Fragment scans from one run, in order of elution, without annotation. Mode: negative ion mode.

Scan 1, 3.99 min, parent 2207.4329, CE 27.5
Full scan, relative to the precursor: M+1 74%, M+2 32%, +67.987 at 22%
508.341:100 283.265:44 509.342:8 1243.514:5 1080.675:5 704.672:5 794.808:4 577.912:4 292.869:4 284.270:4 267.178:4 355.591:4 225.734:3 185.662:3

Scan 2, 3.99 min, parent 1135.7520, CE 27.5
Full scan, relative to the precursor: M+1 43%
89.025:100 91.973:39 508.339:30 283.265:22 91.979:13 1018.619:12 158.844:11 508.761:10 618.381:10 945.961:10

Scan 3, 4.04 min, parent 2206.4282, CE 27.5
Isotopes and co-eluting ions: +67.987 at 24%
508.340:100 283.265:48 1906.297:18 2126.916:18 1396.176:17 1452.171:17 1772.557:16 323.120:13 335.080:12 318.850:10 211.683:9

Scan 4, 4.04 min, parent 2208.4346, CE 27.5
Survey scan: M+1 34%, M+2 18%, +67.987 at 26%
508.341:100 283.264:58 509.348:41 284.268:14 351.920:7 560.501:7 224.070:7 392.020:7 364.775:6

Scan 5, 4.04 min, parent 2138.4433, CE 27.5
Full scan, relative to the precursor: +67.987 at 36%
508.341:100 283.265:62 509.345:15 284.268:6 224.070:5 568.360:2

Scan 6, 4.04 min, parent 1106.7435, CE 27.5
283.264:100 508.340:69 284.268:55 509.344:46 91.973:26 831.795:22 1104.962:22 847.674:21 91.979:21 238.770:18

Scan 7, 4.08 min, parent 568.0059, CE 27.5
283.264:100 508.341:34 224.070:10

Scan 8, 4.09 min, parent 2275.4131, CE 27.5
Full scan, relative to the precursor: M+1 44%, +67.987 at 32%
508.342:100 283.264:68 515.613:40 828.020:40 1264.254:38 386.042:36

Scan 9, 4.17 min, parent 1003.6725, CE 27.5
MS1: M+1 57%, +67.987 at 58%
283.265:100 480.312:39 91.973:29 343.994:12 91.979:9 892.926:7 897.291:7 250.311:7 529.274:7 911.167:7 575.127:6

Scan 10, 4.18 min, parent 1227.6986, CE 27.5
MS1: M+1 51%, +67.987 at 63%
112.987:100 91.978:28 91.972:22 1146.519:10 688.471:9 643.325:9 220.055:7

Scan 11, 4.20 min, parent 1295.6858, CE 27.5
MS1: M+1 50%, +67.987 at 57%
112.987:100 91.977:32 1116.193:17 1102.350:17 946.772:17 1096.848:17 736.483:17 118.042:16 293.850:15 776.365:15 122.940:14 346.167:14 99.945:14 122.877:14 423.252:14 387.979:13

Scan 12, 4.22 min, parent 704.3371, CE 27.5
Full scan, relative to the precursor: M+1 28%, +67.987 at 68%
91.974:100 112.988:66 620.414:35 475.084:35 571.836:32 394.969:32 618.353:31 262.073:30 154.125:26 129.152:26 51.063:19

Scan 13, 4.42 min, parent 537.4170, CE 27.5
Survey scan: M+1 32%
537.417:100 519.404:18 91.976:10 433.963:6 469.328:6 475.417:5 146.130:5 301.298:4 242.081:4 123.833:4

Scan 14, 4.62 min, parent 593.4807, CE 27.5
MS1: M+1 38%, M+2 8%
593.478:100 575.464:17 91.977:14 91.972:8 546.329:8

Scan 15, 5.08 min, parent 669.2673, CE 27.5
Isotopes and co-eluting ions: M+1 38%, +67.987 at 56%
465.305:100 91.973:7 91.978:6 533.291:6 533.962:4 212.076:3 410.467:3 281.293:3

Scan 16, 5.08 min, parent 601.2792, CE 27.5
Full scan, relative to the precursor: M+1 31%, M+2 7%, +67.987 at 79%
465.304:100 91.974:5 533.294:5 401.824:4

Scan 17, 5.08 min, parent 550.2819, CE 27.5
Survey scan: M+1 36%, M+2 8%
465.304:100 550.283:21 96.961:9 61.988:4 91.974:4 465.235:3 465.373:2

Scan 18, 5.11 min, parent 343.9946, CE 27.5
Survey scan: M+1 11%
300.005:100 343.994:78 256.015:53 91.977:45 245.994:18 103.921:14 227.985:14 283.879:12 109.947:11 50.924:10 58.993:10

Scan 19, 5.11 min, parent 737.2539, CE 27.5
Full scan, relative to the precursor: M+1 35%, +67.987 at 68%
465.304:100 533.289:19 91.973:8 112.987:7 113.054:4 522.681:4 297.330:4 144.875:4 291.907:3 71.070:3

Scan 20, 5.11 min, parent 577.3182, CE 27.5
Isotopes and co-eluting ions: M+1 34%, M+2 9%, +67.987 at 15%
465.304:100 96.961:9 577.320:7 91.977:4 158.188:3 326.939:3 172.877:2

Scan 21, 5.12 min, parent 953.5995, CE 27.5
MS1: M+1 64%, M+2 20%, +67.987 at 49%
465.305:100 953.597:49 91.974:33 253.743:9 538.829:8 632.231:7 513.269:7 81.941:7 406.364:7

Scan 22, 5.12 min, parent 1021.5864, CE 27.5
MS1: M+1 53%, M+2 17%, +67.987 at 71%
465.304:100 953.598:62 91.973:34 91.978:28 923.887:18 899.306:18 798.149:17 901.696:16 438.970:16 136.099:14 71.928:14 118.070:14 90.919:13 70.999:12

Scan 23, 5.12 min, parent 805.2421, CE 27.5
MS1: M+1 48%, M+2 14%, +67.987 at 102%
465.305:100 91.978:30 533.295:22 713.593:14 786.933:14 364.048:14 111.130:13 240.040:12 143.833:12

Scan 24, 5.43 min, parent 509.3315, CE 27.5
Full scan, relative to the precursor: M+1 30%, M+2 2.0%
509.331:100 79.958:19 91.976:14 243.035:9 284.268:8 314.681:8 98.969:7 406.365:7 462.081:6

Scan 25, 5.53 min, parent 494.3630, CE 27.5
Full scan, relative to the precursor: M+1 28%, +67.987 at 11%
494.361:100 91.974:12 140.013:11 78.960:7 115.073:5 143.870:4 75.976:4

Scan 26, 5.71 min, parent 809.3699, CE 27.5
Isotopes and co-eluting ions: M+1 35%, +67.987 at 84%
605.402:100 91.972:42 113.026:40 91.978:34 413.384:21 455.391:19 370.005:19 398.382:18

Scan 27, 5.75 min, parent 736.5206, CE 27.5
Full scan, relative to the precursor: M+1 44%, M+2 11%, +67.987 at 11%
736.520:100 91.973:2 616.686:1 614.049:1 239.964:1 180.148:1 96.969:1

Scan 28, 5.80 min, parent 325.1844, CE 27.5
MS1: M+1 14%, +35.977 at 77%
325.184:100 91.977:2 297.857:2 85.864:2

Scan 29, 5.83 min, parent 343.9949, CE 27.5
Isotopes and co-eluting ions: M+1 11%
300.005:100 343.995:65 256.016:51 227.985:19 103.921:19 245.995:15 158.964:12 104.929:12 274.025:6 91.977:6 87.926:4 217.745:4 212.025:4

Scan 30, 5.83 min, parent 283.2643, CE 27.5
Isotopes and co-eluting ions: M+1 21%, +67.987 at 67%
283.264:100 91.975:1

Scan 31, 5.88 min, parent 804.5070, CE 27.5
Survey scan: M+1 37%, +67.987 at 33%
736.523:100 91.974:52 572.984:25 172.890:19

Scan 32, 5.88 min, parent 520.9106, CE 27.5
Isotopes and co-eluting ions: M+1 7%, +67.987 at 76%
91.976:100 508.111:53 233.827:47 309.173:45 55.073:36

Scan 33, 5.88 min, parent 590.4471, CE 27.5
590.445:100 365.342:72 283.264:13 91.978:12 284.268:12 91.973:11 336.223:10 202.231:9 373.276:8 85.066:6

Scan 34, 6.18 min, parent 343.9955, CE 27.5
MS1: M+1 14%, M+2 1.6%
300.006:100 343.994:65 256.016:59 103.921:38 91.975:30 245.995:21 296.065:19 124.110:18 99.032:16 281.687:16 201.926:15 98.960:15 50.895:13

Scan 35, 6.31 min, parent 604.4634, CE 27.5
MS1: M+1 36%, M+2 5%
604.462:100 350.239:8 91.973:7 91.978:5 429.355:4 289.757:4 83.974:3

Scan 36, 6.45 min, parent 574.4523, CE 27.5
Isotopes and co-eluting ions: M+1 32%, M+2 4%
574.452:100 91.973:2 91.978:1 540.222:1 197.963:1 52.931:1

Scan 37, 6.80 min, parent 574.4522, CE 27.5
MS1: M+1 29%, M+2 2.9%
574.451:100 91.975:6 120.053:2 289.107:2

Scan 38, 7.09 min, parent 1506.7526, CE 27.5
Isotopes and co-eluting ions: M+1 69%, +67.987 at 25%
1370.788:100 306.084:56 328.067:24 473.284:24 888.409:23 1341.891:22 652.970:21 1102.937:21 324.182:20 588.627:19 244.282:19 104.370:18

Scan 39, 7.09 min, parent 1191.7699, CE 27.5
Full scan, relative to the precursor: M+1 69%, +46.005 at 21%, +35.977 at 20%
221.155:100 277.182:78 91.972:70 607.399:65 389.236:62 91.978:62 915.590:55 205.161:54 548.091:47 697.429:45 751.439:44 144.923:41 903.671:41 365.121:41 479.267:38 1122.583:36 273.791:33 345.928:33

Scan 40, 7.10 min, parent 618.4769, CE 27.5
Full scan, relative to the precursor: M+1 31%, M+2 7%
618.478:100 91.975:12 364.252:11 113.117:5 251.968:4 187.116:4 230.891:3 84.867:3 92.903:3 81.979:3

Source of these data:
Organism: Mus musculus
Acquired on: Thermo Q Exactive Orbitrap
Treatment: vehicle
Medium: high-fat diet
Material: blood plasma
This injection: diet: HFD; chromatography: Reversed phase; Thermo Acclaim C30 (150 x 2.1mm,3um); sample source: Plasma
Study: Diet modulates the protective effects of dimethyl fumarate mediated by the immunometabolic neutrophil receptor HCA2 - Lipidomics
